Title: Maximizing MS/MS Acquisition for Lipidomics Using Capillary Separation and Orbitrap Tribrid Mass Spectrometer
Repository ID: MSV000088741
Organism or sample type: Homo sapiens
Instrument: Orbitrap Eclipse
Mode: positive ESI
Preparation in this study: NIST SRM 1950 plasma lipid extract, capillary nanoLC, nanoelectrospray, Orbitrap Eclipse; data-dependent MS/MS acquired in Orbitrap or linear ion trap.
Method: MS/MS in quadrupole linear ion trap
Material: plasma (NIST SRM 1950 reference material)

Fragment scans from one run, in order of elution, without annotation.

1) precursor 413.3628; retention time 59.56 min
mz,intensity
301.1170,100
70.9240,84
87.0051,80
56.9320,80
85.0430,59
395.2101,43
211.2370,42
189.1090,37
188.7990,37
333.0191,35

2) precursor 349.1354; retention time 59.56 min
mz,intensity
147.0400,100
229.0900,58
57.0021,33
148.9980,20
143.9971,6
266.8300,6
275.8080,6
184.0431,5
230.8200,5
98.9901,5

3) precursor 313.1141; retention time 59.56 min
mz,intensity
225.0370,100
91.0471,100
54.9271,80
92.0770,57
149.0621,42
81.0270,40
149.9080,27
98.9920,12
153.0571,5
79.0530,5

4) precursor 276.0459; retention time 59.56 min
mz,intensity
99.0041,100
204.0531,79
221.9660,70
258.2370,22
56.8921,20
200.0560,18
121.0740,16
220.2230,13
223.1270,12
72.0060,11

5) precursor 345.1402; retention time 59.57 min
mz,intensity
99.0820,100
80.9870,58
107.9980,45
86.9820,39
223.2120,35
328.1160,34
148.9491,33
221.9050,33
257.1771,30
205.1300,28

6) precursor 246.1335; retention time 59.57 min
mz,intensity
224.1380,100
99.9910,35
189.1220,32
147.1341,30
135.1230,30
177.0550,29
131.0850,26
149.0771,24
162.8760,24
107.0750,24

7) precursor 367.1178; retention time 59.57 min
mz,intensity
101.0291,100
58.9820,21
244.0350,15
244.8840,12
57.0010,9
227.0491,6
351.3560,6
350.1171,6
298.9190,5
314.0880,5

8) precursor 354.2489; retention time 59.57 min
mz,intensity
87.0411,100
58.9300,74
103.0040,45
283.9820,24
97.1081,22
82.9091,19
177.8321,16
99.0401,16
259.1390,16
294.1851,14

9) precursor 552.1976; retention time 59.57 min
mz,intensity
239.0750,100
241.0540,79
221.1020,68
223.0221,57
371.1270,57
225.0100,40
297.1520,36
301.0690,33
299.0970,32
226.9970,30

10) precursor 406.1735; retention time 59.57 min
mz,intensity
227.2650,100
299.0021,72
223.0160,57
301.1561,52
151.0130,33
226.0780,30
225.1861,27
148.9180,27
70.9430,24
135.0920,24

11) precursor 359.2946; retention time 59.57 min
mz,intensity
99.0340,100
100.0370,35
73.1030,12
270.1110,11
226.0890,6
54.9670,5
91.0940,5
177.0390,4
55.9350,4
340.8500,4

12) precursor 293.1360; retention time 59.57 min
mz,intensity
101.0400,100
222.0601,17
58.9261,13
123.0771,12
56.9800,11
148.9510,11
97.0590,7
177.0100,6
163.1150,6
80.9091,5

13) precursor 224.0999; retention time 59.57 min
mz,intensity
149.9120,100
149.0310,60
100.1041,40
74.0180,30
72.9680,30
92.0020,24
209.8541,24
91.0151,21
167.9720,17
54.9390,17

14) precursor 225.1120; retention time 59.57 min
mz,intensity
54.9451,100
105.1260,39
81.0421,37
78.9921,11
147.0240,7
69.0110,6
209.0640,6
57.0700,4
95.1140,4
197.0940,4

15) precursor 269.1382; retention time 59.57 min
mz,intensity
99.0540,100
100.0250,50
54.9020,35
158.1220,25
56.9420,23
71.0991,15
55.8920,12
82.9370,11
210.9791,9
102.8960,8

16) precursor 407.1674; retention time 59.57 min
mz,intensity
137.0680,100
303.1451,99
294.1000,82
228.1390,80
215.9911,67
316.7590,66
223.1060,62
349.2471,53
335.0740,48
370.9990,47

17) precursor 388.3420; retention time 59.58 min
mz,intensity
128.9691,100
111.0820,78
146.9990,69
101.0910,26
71.0200,15
228.0070,13
226.9930,13
91.0120,13
57.0121,13
241.0340,12

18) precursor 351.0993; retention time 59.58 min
mz,intensity
100.9670,100
228.0811,49
227.0821,13
333.0960,11
305.0330,10
240.9441,9
291.1441,9
219.0391,9
233.0011,9
144.9610,8

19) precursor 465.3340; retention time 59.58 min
mz,intensity
362.9610,100
362.0981,53
134.9350,39
361.2510,30
179.2010,28
75.0760,27
247.2470,26
433.0620,24
360.7910,22
212.0500,22

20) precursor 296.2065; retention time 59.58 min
mz,intensity
226.0880,100
225.0540,49
73.0441,29
91.0351,26
227.9601,14
74.0070,9
226.9720,9
92.0330,8
87.0510,4

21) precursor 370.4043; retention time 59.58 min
mz,intensity
300.0790,100
148.9931,60
167.0681,51
149.9411,40
168.0140,37
299.0780,26
281.9250,14
328.0540,12
73.0350,10
284.1341,6

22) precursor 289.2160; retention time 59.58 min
mz,intensity
98.9880,100
243.2241,53
270.9460,35
189.2171,35
121.0660,32
261.1740,27
175.1140,24
169.0690,23
272.0470,22
123.0490,21

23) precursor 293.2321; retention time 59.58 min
mz,intensity
101.0561,100
149.0080,24
56.9491,12
202.1170,8
143.1341,8
95.1241,7
275.1330,6
237.1521,6
110.9250,6
58.8950,6

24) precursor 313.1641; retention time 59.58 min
mz,intensity
91.0090,100
92.0291,60
225.1010,59
54.9380,47
149.0251,43
150.0341,32
81.0591,30
99.0600,9
153.0110,4
56.9131,4

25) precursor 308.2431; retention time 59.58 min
mz,intensity
101.0630,100
72.9791,23
58.9630,20
214.1130,18
249.0290,18
291.2921,16
221.8931,14
56.9490,13
133.1720,13
88.9550,12

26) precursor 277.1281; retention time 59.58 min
mz,intensity
235.0851,100
157.0360,37
221.1731,29
56.9550,28
159.0340,24
133.1210,15
171.1271,15
160.9840,14
217.2081,10
135.0890,9

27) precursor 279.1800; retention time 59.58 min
mz,intensity
267.0481,100
90.9820,58
151.0910,35
56.9500,22
72.9551,19
265.0221,15
97.0971,15
109.0271,14
225.1630,14
83.0840,13

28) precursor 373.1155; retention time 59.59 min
mz,intensity
286.9691,100
73.0100,71
90.9700,53
357.0911,41
285.0040,39
355.0600,29
285.9631,22
111.0630,19
271.0230,17
92.9401,17

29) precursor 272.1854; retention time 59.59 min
mz,intensity
229.9100,100
83.1101,90
57.9491,88
123.0210,83
70.9811,79
212.9390,66
84.9951,62
125.1391,62
254.1450,55
97.0031,52

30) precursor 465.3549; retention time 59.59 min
mz,intensity
362.0080,100
432.0580,39
360.8400,28
360.0651,18
91.0270,13
361.2271,11
73.0820,10
224.8410,9
341.8461,8
170.9731,8
